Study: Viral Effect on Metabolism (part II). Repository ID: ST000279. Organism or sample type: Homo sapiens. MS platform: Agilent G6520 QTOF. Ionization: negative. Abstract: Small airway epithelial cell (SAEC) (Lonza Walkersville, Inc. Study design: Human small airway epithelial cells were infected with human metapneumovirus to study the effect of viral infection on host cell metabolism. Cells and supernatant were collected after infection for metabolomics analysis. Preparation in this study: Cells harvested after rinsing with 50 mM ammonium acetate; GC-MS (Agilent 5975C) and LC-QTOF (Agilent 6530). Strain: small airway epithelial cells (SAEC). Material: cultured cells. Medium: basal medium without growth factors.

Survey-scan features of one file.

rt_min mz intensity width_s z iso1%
14.39 351.095 1.3e3 33 - -
14.41 445.275 1.1e3 12 - -
14.41 339.031 1.0e3 8 - -
14.41 619.335 1.0e3 10 - -
14.42 132.997 1.6e3 125 - -
14.42 205.053 1.6e3 75 - -
14.42 61.989 1.3e3 75 - -
14.42 238.863 1.2e3 30 - -
14.44 173.958 1.6e3 72 - -
14.44 261.127 1.2e3 72 - -
14.44 271.082 1.1e3 33 - -
14.46 220.065 1.8e3 78 - -
14.46 460.306 1.5e3 46 - -
14.46 391.246 1.4e3 10 - -
14.46 280.984 1.4e3 23 - -
14.46 471.263 1.2e3 21 - -
14.46 156.945 1.1e3 12 - -
14.47 432.264 1.7e3 84 - -
14.47 209.069 1.6e3 65 - -
14.47 210.915 1.3e3 15 - -
14.47 222.890 1.0e3 11 - -
14.47 533.254 1.0e3 8 - -
14.49 461.288 2.4e3 18 - -
14.49 472.252 1.3e3 17 - -
14.51 375.176 1.2e3 19 - -
14.52 435.285 2.9e3 53 - -
14.52 591.336 1.7e3 61 - -
14.52 450.306 1.1e3 31 - -
14.54 462.278 1.2e3 10 - -
14.54 347.214 1.1e3 14 - -
14.54 444.249 9.9e2 17 - -
14.54 497.276 9.8e2 21 - -
14.56 515.291 1.7e3 75 - -
14.57 488.281 1.7e3 21 - -
14.57 565.324 1.1e3 10 - -
14.59 365.235 1.4e3 7 - -
14.61 425.953 1.4e3 7 - -
14.61 352.038 1.1e3 9 - -
14.61 372.018 1.1e3 10 - -
14.62 387.994 3.4e3 26 - -
14.62 419.943 1.5e3 27 - -
14.62 173.956 1.0e3 6 - -
14.62 183.016 1.0e3 19 - -
14.64 410.048 1.2e3 21 - -
14.66 367.016 2.8e3 20 - -
14.67 167.045 2.3e3 16 - -
14.67 255.079 2.1e3 6 - -
14.67 144.048 1.4e3 15 - -
14.67 152.535 1.4e3 17 - -
14.69 198.087 3.2e3 17 - -
14.69 141.066 2.6e3 18 - -
14.69 216.098 2.0e3 15 - -
14.69 255.076 1.4e3 9 - -
14.69 1176.214 1.3e3 5 1 47
14.69 697.073 1.2e3 17 - -
14.69 676.092 1.1e3 11 - -
14.69 337.234 9.9e2 6 - -
14.71 1018.132 3.5e3 13 1 45
14.71 1002.155 3.5e3 13 1 44
14.71 153.067 3.4e3 15 - -
14.71 982.160 3.2e3 8 - -
14.71 179.045 3.0e3 15 - -
14.71 181.061 2.4e3 18 - -
14.71 238.080 2.2e3 14 - -
14.71 1040.062 2.1e3 14 - -
14.71 659.117 2.0e3 11 - -
14.71 1034.084 1.7e3 5 - -
14.71 986.181 1.2e3 13 - -
14.71 1024.128 1.2e3 8 1 46
14.71 983.986 1.1e3 7 1 37
14.71 112.040 1.0e3 17 - -
14.72 146.047 3.0e3 19 - -
14.72 1033.978 2.9e3 5 - -
14.72 658.123 2.9e3 15 - -
14.72 383.984 2.2e3 20 - -
14.72 262.085 2.1e3 15 - -
14.72 231.042 1.4e3 15 - -
14.72 99.057 1.4e3 16 - -
14.72 123.057 1.1e3 16 - -
14.72 211.084 1.1e3 10 - -
14.74 310.070 2.7e3 16 - -
14.74 127.052 2.5e3 15 - -
14.74 997.145 2.2e3 10 1 88
14.74 185.057 2.1e3 18 - -
14.74 727.022 2.1e3 13 - -
14.74 638.134 2.1e3 10 - -
14.74 199.074 2.0e3 19 - -
14.74 171.080 1.5e3 15 - -
14.74 1056.085 1.2e3 15 1 46
14.74 294.070 1.1e3 20 - -
14.74 965.206 1.0e3 6 - -
14.76 197.056 3.6e3 18 - -
14.76 242.077 3.4e3 15 - -
14.76 679.103 1.7e3 21 1 29
14.77 691.071 2.6e3 10 1 28
14.77 690.072 2.4e3 15 - -
14.77 713.050 1.8e3 18 1 38
14.77 712.053 1.5e3 20 - -
14.77 749.007 1.3e3 21 1 35
14.77 488.962 1.2e3 13 - -
14.77 318.073 1.0e3 14 - -
14.77 1024.145 1.0e3 8 - -
14.77 717.060 1.0e3 21 - -
14.79 733.034 1.5e3 11 1 37
14.79 676.101 1.1e3 8 - -
14.79 331.056 1.0e3 9 - -
14.81 347.032 1.9e3 18 - -
14.84 368.011 2.7e3 25 - -
14.84 230.988 1.1e3 12 - -
14.84 263.036 1.1e3 8 - -
14.87 372.021 1.3e3 26 - -
14.87 351.041 1.2e3 25 - -
14.89 515.291 1.3e3 16 - -
14.89 388.131 1.0e3 13 - -
14.91 156.943 1.3e3 7 - -
14.92 388.980 1.5e3 16 - -
14.92 418.254 9.9e2 9 - -
14.96 592.330 1.1e3 11 - -
14.96 271.020 1.1e3 9 - -
14.96 490.281 1.1e3 31 - -
14.97 206.073 1.4e3 11 - -
14.97 205.053 1.3e3 26 - -
14.97 513.288 1.2e3 9 - -
14.97 291.100 1.1e3 11 - -
14.99 325.020 1.5e3 12 - -
14.99 609.353 1.4e3 48 - -
14.99 334.147 1.2e3 9 - -
14.99 652.155 1.2e3 5 - -
14.99 418.248 1.2e3 12 - -
14.99 517.277 1.1e3 17 - -
15.01 285.045 3.3e3 14 - -
15.01 487.281 3.1e3 38 - -
15.01 514.299 2.1e3 38 - -
15.01 438.966 1.6e3 26 - -
15.01 488.277 1.5e3 14 - -
15.01 663.357 1.2e3 17 - -
15.01 253.071 1.1e3 32 - -
15.01 423.274 1.0e3 32 - -
15.01 637.338 1.0e3 24 1 51
15.02 173.034 3.2e3 7 - -
15.02 237.091 2.8e3 35 - -
15.02 463.280 1.6e3 21 - -
15.02 379.094 1.5e3 31 - -
15.02 444.247 1.1e3 22 - -
15.02 318.077 1.0e3 11 - -
15.04 202.066 3.2e3 6 - -
15.04 461.286 2.3e3 24 - -
15.04 271.077 1.1e3 6 - -
15.06 475.299 1.4e3 28 - -
15.06 351.094 1.2e3 21 - -
15.06 263.106 1.1e3 12 - -
15.07 330.983 1.6e3 19 - -
15.07 156.947 1.5e3 18 - -
15.07 417.269 1.4e3 46 - -
15.07 472.251 1.1e3 27 - -
15.07 430.242 1.1e3 19 - -
15.07 195.036 1.0e3 25 - -
15.09 253.021 3.7e3 43 - -
15.09 470.254 1.4e3 39 - -
15.09 365.238 1.3e3 16 - -
15.09 503.275 1.2e3 14 - -
15.11 274.055 1.4e3 18 - -
15.11 291.103 1.4e3 11 - -
15.11 230.992 1.3e3 16 - -
15.12 489.277 2.6e3 32 - -
15.12 388.970 2.0e3 19 - -
15.12 448.269 1.5e3 39 - -
15.12 471.262 1.2e3 42 - -
15.12 501.264 1.2e3 38 - -
15.12 663.349 1.1e3 21 - -
15.14 202.057 2.2e3 5 - -
15.14 236.862 1.8e3 33 - -
15.14 488.280 1.7e3 24 - -
15.14 515.285 1.4e3 16 - -
15.14 608.378 1.1e3 17 - -
15.16 284.266 1.7e3 8 - -
15.16 325.018 1.7e3 22 - -
15.16 280.983 1.6e3 38 - -
15.16 463.286 1.6e3 28 - -
15.16 227.202 1.6e3 277 - -
15.16 474.271 1.2e3 19 - -
15.17 338.085 2.8e3 10 - -
15.17 339.032 1.4e3 37 - -
15.17 418.254 1.3e3 8 - -
15.17 180.993 1.2e3 8 - -
15.19 233.046 3.6e3 28 - -
15.19 432.264 1.7e3 96 - -
15.19 275.106 1.3e3 27 - -
15.19 260.105 1.3e3 8 - -
15.19 255.021 1.1e3 7 - -
15.19 513.285 1.0e3 31 - -
15.21 365.231 1.6e3 23 - -
15.21 309.087 1.1e3 6 - -
15.22 220.065 1.6e3 22 - -
15.22 418.247 1.4e3 11 - -
15.22 450.312 1.3e3 41 - -
15.22 192.070 1.3e3 50 - -
15.24 258.919 1.5e3 10 - -
15.25 459.310 3.0e3 47 - -
15.25 591.334 1.5e3 78 - -
15.25 345.023 1.2e3 10 - -
15.25 188.902 1.1e3 44 - -
15.25 338.971 9.8e2 22 - -
15.27 291.099 2.2e3 15 - -
15.27 202.055 2.1e3 17 - -
15.27 194.939 1.6e3 44 - -
15.27 318.077 1.3e3 13 - -
15.27 180.988 1.2e3 6 - -
15.27 503.284 1.1e3 16 - -
15.27 334.143 1.1e3 9 - -
15.27 260.882 1.1e3 9 - -
15.29 285.046 3.6e3 30 - -
15.29 263.037 2.0e3 30 - -
15.29 391.248 1.7e3 35 - -
15.29 245.112 1.5e3 14 - -
15.29 347.212 1.3e3 126 - -
15.29 262.077 1.2e3 39 - -
15.29 61.989 1.2e3 42 - -
15.29 309.092 1.2e3 12 - -
15.29 263.106 1.2e3 17 - -
15.29 171.042 1.2e3 10 - -
15.29 261.125 1.1e3 41 - -
15.29 156.949 1.1e3 9 - -
15.30 188.938 1.9e3 63 - -
15.30 304.169 1.6e3 49 - -
15.30 271.019 1.3e3 9 - -
15.30 288.976 1.1e3 20 - -
15.30 318.145 1.0e3 33 - -
15.32 173.958 1.9e3 85 - -
15.32 209.067 1.5e3 7 - -
15.32 203.066 1.4e3 23 - -
15.32 274.052 1.3e3 14 - -
15.32 351.090 1.3e3 13 - -
15.32 271.083 1.0e3 40 - -
15.34 122.968 3.5e3 295 - -
15.34 351.012 2.5e3 13 - -
15.34 366.989 2.2e3 12 - -
15.34 174.956 1.8e3 43 - -
15.34 241.217 1.3e3 45 - -
15.35 196.994 1.8e3 43 - -
15.35 475.303 1.5e3 21 - -
15.35 325.172 1.4e3 22 - -
15.35 217.092 1.1e3 10 - -
15.35 624.406 1.0e3 137 - -
15.37 285.099 3.5e3 180 - -
15.37 205.067 2.1e3 8 - -
15.37 473.280 2.1e3 41 - -
15.37 258.921 1.7e3 87 - -
15.37 515.290 1.3e3 20 - -
15.39 247.052 3.6e3 13 - -
15.39 128.035 2.9e3 9 - -
15.39 261.071 1.5e3 10 - -
15.39 460.300 1.3e3 24 - -
15.39 180.994 1.2e3 16 - -
15.40 247.986 2.5e3 10 - -
15.40 170.047 1.6e3 9 - -
15.40 96.970 1.5e3 10 - -
15.40 272.149 1.4e3 16 - -
15.40 293.112 1.2e3 13 - -
15.40 503.274 9.8e2 11 - -
15.42 233.054 3.2e3 8 - -
15.42 144.067 2.7e3 10 - -
15.42 489.271 2.1e3 5 - -
15.42 192.016 1.2e3 8 - -
15.44 232.011 3.2e3 12 - -
15.44 130.052 2.7e3 10 - -
15.44 235.047 2.5e3 10 - -
15.44 461.285 1.9e3 14 - -
15.44 173.043 1.7e3 13 - -
15.44 211.054 1.5e3 9 - -
15.44 146.046 1.1e3 12 - -
15.44 419.265 1.0e3 20 - -
15.44 474.281 9.9e2 27 - -
15.45 78.959 2.2e3 9 - -
15.45 218.067 2.0e3 8 - -
15.45 366.011 1.5e3 12 - -
15.45 145.057 1.3e3 8 - -
15.45 120.980 1.2e3 12 - -
15.47 232.924 3.2e3 43 1 14
15.47 130.993 2.8e3 19 - -
15.47 209.069 1.5e3 53 - -
15.49 362.104 1.4e3 8 - -
15.49 448.272 1.3e3 7 - -
15.49 191.056 1.2e3 12 - -
15.50 187.098 2.3e3 12 - -
15.50 263.037 2.0e3 133 - -
15.50 271.013 1.2e3 7 - -
15.52 129.091 1.0e3 19 - -
15.54 651.095 1.5e3 10 - -
15.54 322.044 1.2e3 11 - -
15.54 253.073 1.1e3 14 - -
15.55 635.120 1.8e3 11 1 32
15.55 364.237 1.2e3 60 - -
15.60 300.048 3.3e3 19 - -
15.60 152.046 2.8e3 11 - -
15.62 170.970 2.8e3 8 - -
15.62 236.988 2.3e3 12 - -
15.62 330.985 1.0e3 12 - -
15.64 190.018 1.7e3 12 - -
15.64 176.980 9.8e2 28 - -
15.65 258.920 1.5e3 7 - -
15.65 365.225 1.5e3 11 - -
15.65 536.066 1.3e3 13 - -
15.65 227.975 1.1e3 9 - -
15.67 236.862 1.5e3 35 - -
15.67 68.051 1.5e3 11 - -
15.70 180.992 1.2e3 39 - -
15.74 302.533 2.7e3 13 2 41
15.74 280.987 1.3e3 9 - -
15.74 378.096 1.2e3 11 - -
15.75 249.020 3.4e3 11 - -
15.75 666.010 2.8e3 10 1 21
15.75 192.069 1.2e3 67 - -
15.75 681.984 1.0e3 10 - -
15.77 174.059 1.6e3 44 - -
15.77 650.034 1.5e3 11 - -
15.77 563.066 1.4e3 7 - -
15.77 182.971 1.1e3 10 - -
15.79 349.053 1.1e3 14 - -
15.80 196.994 1.3e3 7 - -
15.80 343.020 1.0e3 13 - -
15.82 172.004 1.5e3 7 - -
15.82 209.067 1.3e3 10 - -
15.84 319.044 2.9e3 11 - -
15.84 285.044 2.0e3 18 - -
15.84 531.091 1.9e3 7 - -
15.84 459.314 1.5e3 12 - -
15.84 287.024 1.2e3 9 - -
15.84 209.957 1.1e3 9 - -
15.84 253.071 1.0e3 30 - -
15.85 138.979 3.4e3 21 - -
15.85 193.983 1.9e3 13 - -
15.85 983.997 1.4e3 213 - -
15.85 869.047 1.2e3 9 - -
15.85 547.052 1.1e3 11 - -
15.85 569.049 1.1e3 6 - -
15.85 269.017 1.0e3 10 - -
15.87 264.041 3.3e3 13 - -
15.87 171.065 3.1e3 10 - -
15.87 609.013 2.3e3 11 - -
15.87 282.022 2.0e3 9 - -
15.87 384.983 1.4e3 14 - -
15.89 525.071 2.5e3 9 - -
15.89 784.149 2.1e3 12 - -
15.89 522.040 2.0e3 11 1 23
15.89 384.989 1.3e3 8 - -
15.89 127.076 1.2e3 10 - -
15.89 453.020 1.1e3 10 - -
15.90 640.959 2.0e3 12 1 22
15.90 356.990 1.6e3 9 - -
15.90 160.962 1.3e3 15 - -
15.90 853.077 1.2e3 9 - -
15.90 519.052 1.2e3 11 - -
15.90 336.999 1.1e3 8 - -
15.92 101.024 2.5e3 18 - -
15.92 134.918 2.1e3 12 - -
15.92 199.000 1.7e3 12 - -
15.92 78.960 1.4e3 14 - -
15.92 363.008 1.3e3 7 - -
15.92 646.965 1.1e3 11 - -
15.94 118.943 2.2e3 10 - -
15.94 450.313 1.4e3 43 - -
15.94 241.011 1.1e3 13 - -
15.97 475.299 1.2e3 27 - -
15.99 322.044 1.8e3 10 - -
15.99 258.922 1.7e3 29 - -
15.99 288.953 1.6e3 5 - -
15.99 686.098 1.0e3 11 - -
15.99 198.952 9.9e2 9 - -
16.00 447.061 1.3e3 12 - -
16.00 583.345 1.0e3 13 - -
16.02 463.034 1.0e3 10 - -
16.04 235.181 1.0e3 44 - -
16.05 247.057 2.6e3 7 - -
16.05 285.044 2.2e3 8 1 26
16.07 167.020 1.9e3 13 - -
16.07 275.101 1.2e3 17 - -
16.07 175.163 1.2e3 61 - -
16.09 461.290 1.7e3 65 - -
16.10 308.076 1.0e3 29 - -
16.10 330.984 9.9e2 8 - -
16.12 236.863 1.4e3 42 - -
16.12 463.280 1.4e3 16 - -
16.12 156.948 1.2e3 11 - -
16.14 448.267 1.3e3 19 - -
16.15 249.020 3.3e3 201 - -
16.15 188.937 1.6e3 30 - -
16.17 448.271 1.2e3 77 - -
16.17 318.261 1.2e3 56 - -
16.19 338.065 1.5e3 10 - -
16.20 134.047 1.3e3 11 - -
16.22 550.037 1.0e3 8 - -
16.24 258.929 1.7e3 5 - -
16.25 512.079 1.5e3 9 - -
16.25 423.274 1.1e3 32 - -
16.25 475.303 1.1e3 16 - -
16.27 241.217 1.2e3 113 - -
16.29 143.011 3.4e3 13 1 14
16.29 122.133 1.5e3 18 - -
16.30 369.002 3.3e3 6 1 24
